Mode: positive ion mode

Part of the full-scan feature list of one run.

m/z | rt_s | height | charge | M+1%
512.524 | 1016 | 2.5e1 | - | -
656.619 | 1016 | 1.8e1 | - | -
600.547 | 1016 | 1.7e1 | - | -
668.619 | 1016 | 1.5e1 | - | -
523.494 | 1016 | 1.2e1 | - | -
229.146 | 1016 | 1.2e1 | - | -
636.640 | 1017 | 3.7e1 | - | -
619.595 | 1017 | 2.4e1 | - | -
522.503 | 1017 | 2.1e1 | - | -
560.511 | 1017 | 2.1e1 | - | -
553.559 | 1017 | 1.7e1 | - | -
631.620 | 1017 | 1.6e1 | - | -
644.617 | 1017 | 2.9e1 | - | -
567.571 | 1017 | 2.0e1 | - | -
732.745 | 1017 | 1.5e1 | - | -
548.522 | 1018 | 3.1e1 | - | -
630.594 | 1018 | 3.1e1 | - | -
689.669 | 1018 | 1.5e1 | - | -
508.504 | 1018 | 1.4e1 | - | -
392.310 | 1019 | 4.6e1 | 1 | 36
268.270 | 1020 | 4.4e1 | - | -
240.234 | 1020 | 3.8e1 | - | -
249.177 | 1020 | 3.5e1 | - | -
366.340 | 1020 | 2.4e1 | - | -
619.447 | 1020 | 1.2e1 | - | -
211.175 | 1020 | 4.1e1 | - | -
249.173 | 1020 | 3.4e1 | - | -
601.535 | 1020 | 1.7e1 | - | -
649.666 | 1021 | 6.3e1 | - | -
221.178 | 1021 | 2.0e1 | - | -
191.144 | 1021 | 1.9e1 | - | -
175.154 | 1021 | 4.8e1 | - | -
658.624 | 1021 | 3.5e1 | - | -
638.662 | 1021 | 3.1e1 | - | -
718.731 | 1021 | 1.5e1 | - | -
399.295 | 1021 | 1.2e1 | - | -
674.662 | 1022 | 3.7e1 | - | -
536.517 | 1022 | 3.6e1 | - | -
690.696 | 1022 | 2.9e1 | - | -
634.633 | 1022 | 5.1e1 | - | -
538.537 | 1022 | 4.4e1 | - | -
598.631 | 1022 | 2.0e1 | - | -
572.508 | 1022 | 1.8e1 | - | -
229.140 | 1022 | 1.4e1 | - | -
606.595 | 1023 | 6.3e1 | - | -
636.651 | 1023 | 5.3e1 | - | -
578.565 | 1023 | 4.8e1 | - | -
616.581 | 1023 | 3.7e1 | - | -
539.545 | 1023 | 3.5e1 | - | -
182.194 | 1023 | 3.4e1 | - | -
623.635 | 1023 | 3.0e1 | - | -
559.480 | 1023 | 2.1e1 | - | -
604.575 | 1023 | 5.4e1 | - | -
579.559 | 1023 | 4.8e1 | - | -
602.568 | 1023 | 4.2e1 | - | -
567.568 | 1023 | 4.0e1 | - | -
574.529 | 1023 | 3.6e1 | - | -
611.642 | 1023 | 3.6e1 | - | -
593.580 | 1023 | 3.5e1 | - | -
577.552 | 1023 | 3.4e1 | - | -
524.524 | 1023 | 3.2e1 | - | -
510.506 | 1023 | 2.5e1 | - | -
706.720 | 1023 | 2.2e1 | - | -
105.957 | 1023 | 1.5e1 | - | -
695.739 | 1023 | 1.3e1 | - | -
671.636 | 1023 | 1.1e1 | - | -
632.619 | 1024 | 5.9e1 | - | -
618.591 | 1024 | 5.5e1 | - | -
647.633 | 1024 | 3.5e1 | - | -
537.522 | 1024 | 3.3e1 | - | -
565.556 | 1024 | 3.0e1 | - | -
498.508 | 1024 | 2.8e1 | - | -
587.536 | 1024 | 2.6e1 | - | -
547.498 | 1024 | 2.5e1 | - | -
556.569 | 1024 | 2.5e1 | - | -
570.601 | 1024 | 2.2e1 | - | -
510.499 | 1024 | 3.0e1 | - | -
534.501 | 1024 | 2.9e1 | - | -
544.473 | 1024 | 2.1e1 | - | -
541.559 | 1024 | 1.8e1 | - | -
552.555 | 1025 | 5.5e1 | - | -
630.599 | 1025 | 3.6e1 | - | -
103.958 | 1025 | 2.7e1 | - | -
589.548 | 1025 | 2.5e1 | - | -
507.479 | 1025 | 2.1e1 | - | -
599.521 | 1025 | 1.6e1 | - | -
582.597 | 1025 | 5.2e1 | - | -
102.131 | 1025 | 4.9e1 | - | -
610.635 | 1025 | 4.7e1 | - | -
660.635 | 1025 | 4.0e1 | - | -
690.682 | 1025 | 3.6e1 | - | -
522.507 | 1025 | 3.5e1 | - | -
588.552 | 1025 | 3.5e1 | - | -
656.609 | 1025 | 3.1e1 | 1 | 45
677.666 | 1025 | 2.7e1 | - | -
692.700 | 1025 | 2.5e1 | - | -
555.568 | 1025 | 2.2e1 | - | -
266.186 | 1025 | 1.3e1 | - | -
568.583 | 1026 | 6.0e1 | 1 | 41
646.631 | 1026 | 5.4e1 | - | -
